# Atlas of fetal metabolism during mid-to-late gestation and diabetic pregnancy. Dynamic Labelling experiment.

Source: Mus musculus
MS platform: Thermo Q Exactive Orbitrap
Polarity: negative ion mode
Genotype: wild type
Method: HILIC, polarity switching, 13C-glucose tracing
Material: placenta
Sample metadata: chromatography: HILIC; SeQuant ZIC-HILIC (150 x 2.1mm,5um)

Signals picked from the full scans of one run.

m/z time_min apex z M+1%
610.0881 10.39 1.6e5 1 14
607.0781 10.39 1.4e5 1 38
442.0158 10.44 7.2e5 1 10
78.9577 10.44 2.1e5 - -
402.9937 10.44 1.5e5 - -
482.9597 10.50 6.9e5 1 13
111.0074 10.68 1.8e6 - -
113.0140 10.68 3.4e5 - -
535.0824 10.68 3.0e5 2 43
173.0078 10.68 2.5e5 - -
195.0320 10.68 2.3e5 1 23
129.0179 10.68 2.2e5 - -
213.0005 10.68 1.4e5 - -
191.0185 10.73 9.3e6 - -
192.0219 10.73 2.5e6 - -
193.0252 10.73 2.5e6 - -
194.0286 10.73 7.3e5 - -
112.0107 10.73 6.7e5 - -
481.9755 10.73 2.4e5 1 10
87.0074 10.73 2.4e5 - -
234.9826 10.73 2.0e5 1 28
294.9924 10.73 1.5e5 - -
338.9876 10.90 4.8e5 1 21
264.9513 10.95 1.9e5 1 11
201.1345 11.06 1.4e5 - -
579.0251 11.40 1.6e5 1 31
116.9272 11.46 3.2e6 - -
194.9047 11.46 2.5e6 - -
521.9815 11.46 4.1e5 1 13
195.9046 11.46 3.9e5 1 6
117.9273 11.46 3.5e5 1 6
272.8825 11.46 3.3e5 - -
114.9327 11.46 1.5e5 - -
140.9767 11.68 1.4e5 - -
188.9381 11.79 2.5e5 - -
294.9027 11.90 1.8e5 - -
162.9589 11.96 3.5e5 - -
334.8951 11.96 2.0e5 1 5
228.9308 12.01 5.0e5 1 3
323.1449 12.18 2.0e5 1 13
159.1125 12.29 1.5e5 - -
320.0613 12.74 9.5e5 1 17
302.0509 12.74 8.7e5 1 16
342.0430 12.74 3.3e5 1 14
240.0504 12.74 2.8e5 1 15
364.0251 12.74 1.8e5 1 17
216.0502 12.74 1.7e5 - -
145.0968 12.96 5.2e6 1 7
313.1849 12.96 1.1e6 1 12
185.0895 12.96 2.8e5 1 6
357.0256 12.96 1.9e5 1 9
291.0543 12.96 1.8e5 - -
172.9566 13.40 5.5e5 - -
94.9793 13.45 1.9e6 - -
154.9460 13.51 3.9e5 - -
173.1031 13.56 2.5e6 1 7
94.9792 13.56 2.0e6 - -
131.0812 13.56 9.5e5 1 5
195.0851 13.56 3.4e5 1 8
178.0584 13.56 2.2e5 1 7
235.0778 13.56 1.5e5 1 7
301.0497 13.56 1.5e5 1 8
187.1188 14.55 5.8e5 1 7
94.9916 14.61 5.9e5 - -
94.9916 14.83 6.2e5 - -
94.9916 16.66 1.1e6 - -
94.9916 16.99 1.1e6 - -
94.9793 17.21 1.8e6 - -
94.9916 17.66 1.3e6 - -
94.9916 18.42 1.4e6 - -
94.9916 18.97 1.5e6 - -
94.9916 19.13 1.5e6 - -
94.9793 19.29 1.8e6 - -
94.9916 19.57 1.6e6 - -
406.9009 19.62 1.4e5 - -
250.9468 19.68 3.4e5 - -
314.8850 19.68 1.8e5 - -
94.9916 19.89 1.6e6 - -
328.9240 19.89 3.1e5 - -
154.9584 20.00 4.9e5 - -
254.9182 20.00 2.5e5 - -
172.9690 20.22 2.8e5 - -
194.9511 20.38 1.4e5 - -
94.9793 20.44 1.8e6 - -
94.9793 20.54 1.9e6 - -
94.9793 21.04 1.8e6 - -
120.9709 21.04 3.6e5 - -
94.9793 21.20 1.8e6 - -
94.9916 21.36 1.7e6 - -
94.9916 21.80 1.7e6 - -
94.9793 22.18 1.8e6 - -
94.9916 22.18 1.7e6 - -
94.9916 22.34 1.7e6 - -
109.0393 22.88 1.1e6 1 4
400.8664 22.88 8.8e5 1 5
83.0237 22.88 8.0e5 - -
334.8951 22.88 7.3e5 - -
76.9686 22.88 6.8e5 - -
98.0233 22.88 3.4e5 - -
440.8589 22.88 3.3e5 - -
134.0345 22.88 3.3e5 - -
148.0502 22.88 3.2e5 - -
122.0345 22.88 3.2e5 - -
136.0502 22.88 2.8e5 - -
91.0287 22.88 2.7e5 - -
105.0444 22.88 2.2e5 - -
107.0237 22.88 2.2e5 - -
612.7944 22.88 2.1e5 - -
86.0233 22.88 2.1e5 - -
347.8845 22.88 2.0e5 - -
367.8806 22.88 2.0e5 1 10
125.0342 22.88 1.9e5 - -
506.8302 22.88 1.9e5 - -
111.0186 22.88 1.8e5 - -
121.0393 22.88 1.8e5 - -
108.0189 22.88 1.7e5 - -
95.0236 22.88 1.6e5 - -
150.0658 22.88 1.6e5 - -
82.0284 22.88 1.6e5 - -
137.0342 22.88 1.6e5 - -
110.0345 22.88 1.6e5 - -
163.0611 22.88 1.5e5 - -
92.0240 22.88 1.5e5 - -
106.0396 22.94 1.6e6 1 5
122.9661 22.94 8.7e5 - -
132.0553 22.94 3.5e5 - -
107.0349 22.94 2.5e5 - -
130.0396 22.94 1.7e5 - -
120.0552 22.94 1.7e5 - -
80.9638 22.94 1.6e5 - -
94.9792 23.00 1.4e7 - -
283.2633 23.00 1.0e7 1 20
255.2321 23.00 5.8e6 1 17
325.1832 23.00 2.9e6 1 19
311.1677 23.00 2.1e6 1 18
172.9565 23.00 9.0e5 - -
194.9046 23.00 8.8e5 - -
154.9583 23.00 6.5e5 - -
95.9787 23.00 6.4e5 - -
154.9459 23.00 6.4e5 - -
339.1986 23.00 5.4e5 1 21
96.9760 23.00 4.7e5 - -
250.9467 23.00 4.3e5 - -
172.9689 23.00 4.2e5 - -
170.9955 23.00 4.1e5 - -
281.2477 23.00 4.0e5 1 15
297.1520 23.00 2.8e5 1 21
254.9181 23.00 2.1e5 - -
269.2477 23.00 2.0e5 - -
473.2809 23.00 2.0e5 - -
134.9716 23.00 1.9e5 - -
148.9511 23.00 1.8e5 - -
328.9239 23.00 1.6e5 - -
272.8824 23.00 1.4e5 - -
135.9436 23.05 2.5e6 1 3
235.1203 23.05 1.3e6 1 12
136.9415 23.05 2.9e5 - -
170.1172 23.05 1.9e5 1 8
292.1910 23.05 1.8e5 - -
226.1801 23.05 1.7e5 - -
221.1535 23.05 1.7e5 - -
220.1457 23.05 1.6e5 - -
109.9406 23.05 1.6e5 - -
94.9770 23.05 1.5e5 - -
235.1804 23.11 1.6e5 - -
331.2663 23.11 1.5e5 1 20
205.1586 23.16 4.6e5 1 15
336.3261 23.16 3.3e5 1 27
163.1114 23.22 1.7e5 - -
94.9792 24.60 1.3e6 - -
